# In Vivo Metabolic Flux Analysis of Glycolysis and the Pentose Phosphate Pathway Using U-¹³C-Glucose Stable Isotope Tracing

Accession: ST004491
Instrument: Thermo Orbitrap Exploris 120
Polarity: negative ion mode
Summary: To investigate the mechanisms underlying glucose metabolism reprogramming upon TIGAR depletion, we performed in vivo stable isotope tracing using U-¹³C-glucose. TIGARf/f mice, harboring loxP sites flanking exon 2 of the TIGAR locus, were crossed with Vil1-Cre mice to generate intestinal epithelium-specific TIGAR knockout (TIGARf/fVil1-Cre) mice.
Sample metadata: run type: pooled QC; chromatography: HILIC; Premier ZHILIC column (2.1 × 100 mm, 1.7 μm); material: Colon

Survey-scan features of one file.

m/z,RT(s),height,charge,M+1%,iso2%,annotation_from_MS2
103.0401,165,1.5e6,1,5,-,C4H7O3-
139.9845,170,2.1e6,1,3,9,
116.0717,171,8.2e6,1,5,1,
206.0459,176,2.4e6,1,12,-,
189.0404,177,8.7e6,1,8,1,C7H9O6-
129.0193,177,2.5e6,1,5,1,C5H5O4-
114.0561,181,6.2e6,1,6,-,C5H8NO2-
180.0666,185,5.3e6,-,-,-,
209.9490,192,2.9e6,1,10,12,
128.0353,193,5.3e6,1,5,-,
182.9300,193,3.8e6,1,11,43,
197.8079,193,1.7e6,-,-,-,
120.0316,193,2.1e6,-,-,-,
164.8391,193,2.8e7,-,-,-,
163.8403,193,2.5e7,-,-,-,
165.8373,193,2.3e7,-,-,-,
162.8425,193,2.2e7,-,-,-,
166.8355,193,1.4e7,-,-,-,
167.8344,193,7.9e6,1,8,-,
168.8320,193,3.9e6,-,-,-,
194.9058,193,3.2e6,-,-,-,
155.9111,193,2.8e6,1,13,76,
136.8917,194,5.2e6,-,-,-,
217.0829,194,4.5e6,1,8,-,
215.0327,194,2.6e6,1,7,33,
202.0788,194,2.6e6,-,-,-,
203.0868,194,1.6e6,-,-,-,
128.8921,194,2.0e6,1,12,104,
322.1143,195,2.4e6,1,15,4,
337.0442,196,3.7e6,1,10,3,
120.0316,197,2.1e6,-,-,-,
276.9315,197,2.0e6,-,-,-,
80.9651,197,2.6e6,-,-,-,
146.0459,200,1.6e6,1,5,-,
258.9209,201,2.3e6,-,-,-,
89.0244,201,3.6e6,-,-,-,
275.0539,202,4.5e6,1,9,33,
94.9250,202,3.7e6,-,-,-,
239.0772,202,2.5e6,1,8,-,
232.9246,202,1.7e6,-,-,-,
402.1171,202,1.7e6,1,20,30,
134.8946,202,1.9e7,-,-,-,
136.8917,202,6.6e6,-,-,-,
92.9280,202,5.1e6,-,-,-,
194.9058,202,4.5e6,-,-,-,
226.9964,202,3.1e6,1,6,30,
135.8948,202,2.1e6,1,7,39,
157.9082,202,1.9e6,1,13,23,
155.9111,202,1.9e6,-,-,-,
173.0091,202,1.9e6,1,9,-,
129.0193,202,1.9e6,1,6,-,C5H5O4-
116.9285,202,1.7e6,-,-,-,
191.0197,202,1.5e6,1,7,-,Citric acid; C6H8O7 [M-H]-
141.0169,206,2.3e6,-,-,-,
120.0315,208,2.5e6,-,-,-,
156.9908,209,9.4e7,1,5,7,
352.9447,209,5.3e7,1,8,22,
450.9217,209,3.5e7,1,11,28,
646.8755,209,2.1e7,1,15,45,
254.9678,209,2.0e7,1,6,14,
548.8987,209,1.9e7,1,14,39,
744.8527,209,1.1e7,1,17,56,
842.8294,209,6.6e6,1,21,60,
940.8062,209,3.2e6,1,25,69,
93.0206,209,1.5e6,-,-,-,
202.0788,209,4.9e6,1,10,-,
203.0868,209,2.5e6,-,-,-,
89.0243,209,1.9e6,-,-,-,
650.8728,209,1.8e6,1,16,13,
141.0169,212,2.5e6,-,-,-,
89.0244,212,1.7e6,-,-,-,
141.0169,213,2.6e6,1,5,-,
89.0244,215,2.0e6,-,-,-,
141.0169,220,1.8e6,-,-,-,
89.0244,221,1.8e6,-,-,-,
105.0194,223,1.9e6,1,4,-,C3H5O4-
120.0316,227,1.6e6,-,-,-,
286.9778,228,3.3e6,-,-,-,
335.0493,228,1.7e6,1,11,-,
167.0210,229,4.4e7,1,6,1,
292.0357,229,3.5e6,1,7,5,
266.9462,229,3.1e6,1,11,-,
134.8947,229,1.6e6,-,-,-,
270.0652,229,3.4e6,1,9,6,
166.0179,229,2.0e6,-,-,-,
749.0804,230,2.5e6,1,24,35,
874.0950,230,1.8e6,1,22,38,
249.0219,230,1.2e7,1,5,9,C4H13N2O6S2-
125.0107,230,8.0e6,-,-,-,
499.0512,230,6.1e6,1,15,18,
374.0365,230,3.5e6,1,7,15,
145.0142,230,3.3e6,1,8,6,C5H5O5-
125.0067,230,2.5e6,-,-,-,
624.0657,230,1.8e6,1,22,27,
124.0074,231,3.5e8,1,0,4,
79.9573,231,1.1e7,-,-,-,
630.1208,231,1.6e6,1,18,19,
505.1062,231,1.5e6,-,-,-,
179.0561,231,1.4e7,-,-,-,
120.0316,231,3.1e6,1,7,-,
